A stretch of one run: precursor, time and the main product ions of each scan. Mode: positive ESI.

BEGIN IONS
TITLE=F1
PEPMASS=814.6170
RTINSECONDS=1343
104.1068 34
132.1017 10
184.0730 15
811.6217 4
814.6151 100
END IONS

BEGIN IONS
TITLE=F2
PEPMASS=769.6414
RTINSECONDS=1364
86.0962 4
184.0732 100
262.2529 14
408.3469 9
752.6016 7
769.6427 16
END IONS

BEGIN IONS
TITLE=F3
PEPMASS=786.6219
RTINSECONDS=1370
86.0964 4
184.0730 100
236.1491 13
498.3787 14
524.3944 7
784.5844 17
786.6201 39
END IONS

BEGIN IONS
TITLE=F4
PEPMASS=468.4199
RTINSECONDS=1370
69.0694 2
83.0853 13
97.1011 14
123.1166 2
468.4204 100
END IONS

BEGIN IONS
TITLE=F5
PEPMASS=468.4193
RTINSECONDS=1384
83.0856 13
97.1013 15
107.0856 2
123.1177 2
468.4202 100
END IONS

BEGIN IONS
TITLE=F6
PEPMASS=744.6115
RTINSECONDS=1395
86.0964 4
184.0732 100
460.3994 22
742.5711 15
744.6088 32
END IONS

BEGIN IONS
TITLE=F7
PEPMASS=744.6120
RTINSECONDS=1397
86.0963 5
184.0733 100
460.4006 38
742.5744 17
744.6108 51
END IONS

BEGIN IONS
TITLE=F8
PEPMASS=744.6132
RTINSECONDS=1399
86.0957 4
184.0731 100
460.3994 42
742.5732 16
744.6123 58
END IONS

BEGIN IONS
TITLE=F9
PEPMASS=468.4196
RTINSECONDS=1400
83.0851 13
97.1010 17
109.1010 3
123.1167 3
468.4189 100
END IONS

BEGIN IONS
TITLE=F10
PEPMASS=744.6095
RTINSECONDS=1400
86.0969 4
184.0732 100
460.4005 49
742.5705 18
744.6110 68
END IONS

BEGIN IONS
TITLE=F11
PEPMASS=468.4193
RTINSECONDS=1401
83.0856 15
97.1011 16
123.1162 3
468.4191 100
END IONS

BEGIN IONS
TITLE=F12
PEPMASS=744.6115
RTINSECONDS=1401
144.1022 5
184.0733 100
460.3994 59
742.5722 14
744.6118 74
END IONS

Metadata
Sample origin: Orbicella faveolata
Acquired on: impact II
Study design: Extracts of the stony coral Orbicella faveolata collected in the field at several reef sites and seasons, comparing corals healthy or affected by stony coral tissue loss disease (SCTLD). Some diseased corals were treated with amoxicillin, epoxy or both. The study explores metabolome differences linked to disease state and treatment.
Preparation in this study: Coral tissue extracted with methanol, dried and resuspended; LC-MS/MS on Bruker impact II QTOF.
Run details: material: coral tissue extract; time: Fall
Title: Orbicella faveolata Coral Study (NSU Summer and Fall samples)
